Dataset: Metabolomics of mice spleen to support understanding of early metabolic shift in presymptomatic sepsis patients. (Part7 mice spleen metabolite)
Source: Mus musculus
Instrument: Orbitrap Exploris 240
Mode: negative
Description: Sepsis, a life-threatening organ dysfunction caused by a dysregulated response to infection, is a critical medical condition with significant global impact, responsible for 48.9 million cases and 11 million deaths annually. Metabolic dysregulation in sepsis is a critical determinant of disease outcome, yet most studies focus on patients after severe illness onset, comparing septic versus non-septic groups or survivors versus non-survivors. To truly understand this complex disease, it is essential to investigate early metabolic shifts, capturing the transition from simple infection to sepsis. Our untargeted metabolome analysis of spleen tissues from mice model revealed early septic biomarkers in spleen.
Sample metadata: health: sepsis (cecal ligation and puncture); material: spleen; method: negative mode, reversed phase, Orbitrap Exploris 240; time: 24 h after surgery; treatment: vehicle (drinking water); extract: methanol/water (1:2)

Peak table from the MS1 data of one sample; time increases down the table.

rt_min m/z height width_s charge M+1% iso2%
7.01 395.151 1.6e5 3 - - -
7.01 487.162 1.5e5 5 - - -
7.01 334.177 1.3e5 4 - - -
7.01 427.218 1.3e5 3 - - -
7.01 437.162 1.2e5 3 - - -
7.01 398.159 1.1e5 3 - - -
7.01 510.151 1.1e5 3 - - -
7.01 556.158 1.1e5 3 - - -
7.01 634.101 1.0e5 3 - - -
7.01 739.405 1.0e5 3 - - -
7.01 470.110 9.6e4 3 - - -
7.01 76.165 7.4e4 3 - - -
7.01 509.162 7.4e4 3 - - -
7.01 127.076 6.8e4 3 - - -
7.01 196.025 6.6e4 3 - - -
7.02 173.082 5.4e5 3 - - -
7.02 872.956 3.3e5 3 2 90 -
7.02 350.151 3.0e5 3 - - -
7.02 244.985 2.7e5 4 - - -
7.02 199.043 8.4e4 3 - - -
7.02 506.230 6.6e4 3 - - -
7.03 734.851 1.7e5 3 2 82 -
7.03 180.989 1.3e5 4 - - -
7.03 397.246 8.6e4 3 - - -
7.03 257.151 7.6e4 3 - - -
7.03 600.399 7.4e4 3 - - -
7.03 708.316 6.8e4 3 - - -
7.04 376.224 2.1e5 5 - - -
7.04 303.102 1.1e5 3 - - -
7.04 458.213 8.5e4 5 - - -
7.04 490.218 6.8e4 5 - - -
7.05 100.934 5.4e5 5 - - -
7.05 274.112 1.6e5 3 1 14 -
7.05 374.210 1.2e5 3 1 20 -
7.05 591.208 7.3e4 3 - - -
7.06 557.331 1.7e5 3 - - -
7.06 273.146 9.5e4 3 - - -
7.07 487.306 7.7e4 3 - - -
7.09 356.255 4.1e5 4 1 18 -
7.09 596.292 2.4e5 3 1 23 -
